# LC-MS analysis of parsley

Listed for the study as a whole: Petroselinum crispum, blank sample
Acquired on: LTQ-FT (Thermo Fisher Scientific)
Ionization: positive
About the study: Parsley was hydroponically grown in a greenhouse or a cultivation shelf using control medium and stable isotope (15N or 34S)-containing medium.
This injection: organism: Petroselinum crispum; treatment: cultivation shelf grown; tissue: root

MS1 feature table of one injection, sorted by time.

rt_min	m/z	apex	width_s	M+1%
20.31	959.683	3.0e4	16	-
20.31	516.976	3.0e4	16	-
20.31	552.868	2.9e4	5	-
20.34	324.129	8.7e4	9	13
20.34	402.087	6.7e4	9	15
20.34	437.972	6.1e4	15	-
20.34	321.093	4.9e4	7	-
20.34	562.197	4.0e4	15	17
20.37	438.980	3.3e4	13	-
20.39	332.134	1.4e5	11	13
20.39	409.019	4.5e4	15	17
20.43	778.109	3.9e4	19	43
20.46	571.127	5.3e4	22	25
20.46	749.155	3.3e4	15	27
20.84	700.287	3.3e4	152	31
20.91	307.083	4.2e4	16	-
20.94	613.159	3.9e4	19	22
21.26	516.228	3.1e4	22	24
21.32	786.287	8.3e4	16	30
21.32	763.227	3.1e4	24	28
21.36	259.092	6.8e4	16	13
21.36	339.092	3.7e4	20	16
21.36	614.326	2.9e4	16	-
21.39	423.090	2.9e4	24	-
21.43	614.341	3.1e4	16	-
21.49	614.306	3.0e4	12	-
21.53	379.100	6.9e4	164	-
21.56	417.196	3.3e4	18	14
21.73	487.213	5.8e4	144	16
21.77	386.202	7.1e4	154	-
22.29	719.237	6.4e4	159	-
22.50	699.311	1.1e5	148	-
22.54	703.263	4.7e4	107	30
23.45	464.176	6.5e4	13	19
23.73	502.249	7.8e4	13	24
23.77	388.181	7.1e4	12	15
23.97	182.081	6.4e4	14	6
23.97	182.080	6.1e4	16	7
23.97	524.197	4.7e4	20	26
23.97	552.869	2.9e4	10	-
24.00	182.080	6.1e4	16	7
24.00	660.212	4.8e4	20	31
24.00	614.302	3.3e4	10	-
24.88	487.214	3.7e4	24	-
24.88	363.125	3.5e4	12	-
24.92	878.266	4.7e4	20	40
24.95	265.091	1.2e5	8	12
24.95	734.193	7.5e4	18	28
24.95	705.240	5.6e4	18	26
24.98	379.100	1.2e5	20	14
24.98	737.272	1.1e5	10	26
24.98	830.352	1.0e5	10	30
24.98	878.310	9.5e4	14	76
24.98	490.213	9.4e4	10	24
24.98	681.282	8.9e4	12	33
24.98	549.239	8.7e4	12	23
24.98	708.241	8.2e4	14	59
24.98	341.144	7.9e4	12	19
24.98	813.325	7.4e4	10	31
24.98	1074.332	6.2e4	16	41
24.98	538.173	5.7e4	16	45
24.98	962.396	5.5e4	10	43
24.98	1218.449	5.1e4	12	90
24.98	363.126	4.8e4	16	19
24.98	700.256	4.5e4	14	56
24.98	1378.586	4.4e4	12	70
24.98	870.324	4.2e4	14	76
24.98	1033.399	3.9e4	12	31
24.98	517.718	3.9e4	18	-
24.98	869.315	3.8e4	10	-
24.98	750.205	3.7e4	16	-
24.98	516.974	3.6e4	18	-
24.98	693.261	3.3e4	14	50
24.98	945.368	3.2e4	10	43
24.98	707.737	3.0e4	10	-
24.98	1120.612	3.0e4	18	-
24.98	560.322	2.9e4	18	-
25.01	1045.379	6.6e4	14	42
25.01	427.145	5.8e4	10	-
25.01	614.310	5.4e4	8	-
25.01	552.880	4.9e4	8	-
25.01	691.095	4.8e4	10	-
25.01	863.331	4.8e4	12	62
25.01	843.097	4.5e4	18	-
25.01	964.826	4.5e4	18	-
25.01	622.256	4.4e4	10	27
25.01	877.806	4.3e4	12	-
25.01	1047.876	4.3e4	14	202
25.01	962.245	4.2e4	18	-
25.01	259.081	4.1e4	14	-
25.01	470.187	4.1e4	18	28
25.01	698.330	4.1e4	14	-
25.01	519.212	4.0e4	18	29
25.01	562.952	4.0e4	18	-
25.01	614.740	3.8e4	18	-
25.01	530.187	3.7e4	14	33
25.01	967.420	3.7e4	18	-
25.01	1040.395	3.5e4	14	69
25.01	561.196	2.9e4	16	-
25.01	502.618	2.9e4	8	-
25.15	756.313	6.6e4	16	31
25.29	496.166	3.7e4	19	16
25.34	305.186	4.4e4	10	22
25.34	360.207	3.5e4	12	41
25.34	203.223	3.1e4	12	-
25.34	614.329	3.1e4	10	-
25.36	389.210	7.1e4	14	35
25.36	691.117	3.0e4	28	-
25.39	614.319	3.0e4	27	-
25.46	339.092	3.5e4	33	14
25.49	416.176	1.1e5	35	15
25.49	383.144	7.6e4	14	20
26.03	358.170	6.6e4	13	11
26.20	608.175	5.2e4	32	22
26.31	496.166	6.6e4	13	20
26.31	339.092	5.5e4	13	11
26.70	350.090	3.4e4	17	18
26.99	608.175	9.5e4	11	23
27.24	474.181	1.2e5	26	17
27.28	411.113	4.7e4	23	-
27.38	312.129	4.0e4	19	13
27.59	958.288	3.6e4	19	33
27.63	425.092	8.7e4	23	17
27.63	471.134	4.2e4	21	16
27.70	842.313	8.0e4	16	32
27.76	400.218	7.0e4	18	21
27.76	393.115	3.6e4	18	16
27.80	295.102	4.4e4	20	12
27.80	615.171	3.4e4	20	26
27.80	355.160	3.3e4	20	-
27.86	666.281	5.7e4	14	27
27.86	411.113	3.8e4	12	23
27.86	692.838	3.2e4	12	63
27.89	474.181	9.3e4	12	16
28.02	746.279	3.9e4	16	36
28.15	515.762	6.4e4	12	48
28.15	692.838	4.5e4	10	65
28.15	614.315	2.9e4	10	-
28.19	842.314	7.6e4	14	34
28.19	425.092	5.0e4	14	13
28.19	393.116	4.1e4	16	16
28.19	747.269	3.5e4	14	-
28.19	615.171	3.4e4	16	-
28.19	614.319	3.3e4	14	-
28.19	377.142	3.1e4	16	16
28.22	400.218	8.0e4	16	15
28.22	295.102	5.7e4	12	14
28.22	355.160	4.3e4	12	18
28.22	731.294	4.1e4	12	23
28.22	487.202	3.7e4	10	-
28.25	636.213	3.5e4	16	24
28.25	614.332	3.1e4	24	-
28.39	468.186	5.6e4	10	24
28.42	490.212	5.4e4	13	20
28.42	638.265	4.7e4	11	26
28.51	552.848	3.0e4	7	-
28.53	552.862	3.4e4	11	-
28.56	614.297	5.3e4	13	-
28.56	177.054	4.5e4	11	-
28.56	962.245	4.2e4	56	-
28.56	964.826	4.1e4	56	-
28.56	562.953	3.8e4	58	-
28.56	517.717	3.8e4	58	-
28.56	177.055	3.8e4	13	-
28.56	519.212	3.7e4	58	-
28.56	843.097	3.7e4	58	-
28.56	750.205	3.7e4	58	-
28.56	614.741	3.4e4	58	-
28.56	967.422	3.4e4	60	-
28.56	516.973	3.2e4	58	-
28.56	1120.610	3.1e4	38	-
28.56	1124.113	2.9e4	56	-
28.60	305.186	4.8e4	15	24
28.60	234.112	3.0e4	15	-
28.63	308.657	8.3e4	10	35
28.63	614.317	4.1e4	20	-
28.63	691.106	3.4e4	23	-
28.67	455.705	1.2e5	14	42
28.67	552.892	3.5e4	12	-
28.70	602.752	1.0e5	14	63
28.70	277.092	5.2e4	18	12
28.70	614.325	4.0e4	18	-
28.74	543.155	4.0e4	12	32
28.74	627.152	3.2e4	32	27
28.77	770.178	5.0e4	24	31
28.77	691.114	3.4e4	18	-
28.80	754.276	3.6e4	16	37
28.80	552.878	3.6e4	25	-
28.80	691.091	3.0e4	14	-
28.83	166.086	3.1e4	9	-
28.86	638.265	4.9e4	11	33
28.89	520.238	6.3e4	15	26
28.93	166.086	5.1e4	15	-
28.93	614.338	4.6e4	6	-
28.93	552.906	3.9e4	6	-
28.96	166.086	3.7e4	8	-
28.96	691.127	3.5e4	9	-
28.96	550.249	3.2e4	10	27
28.99	547.249	4.2e4	12	31
29.02	482.201	3.2e4	12	33
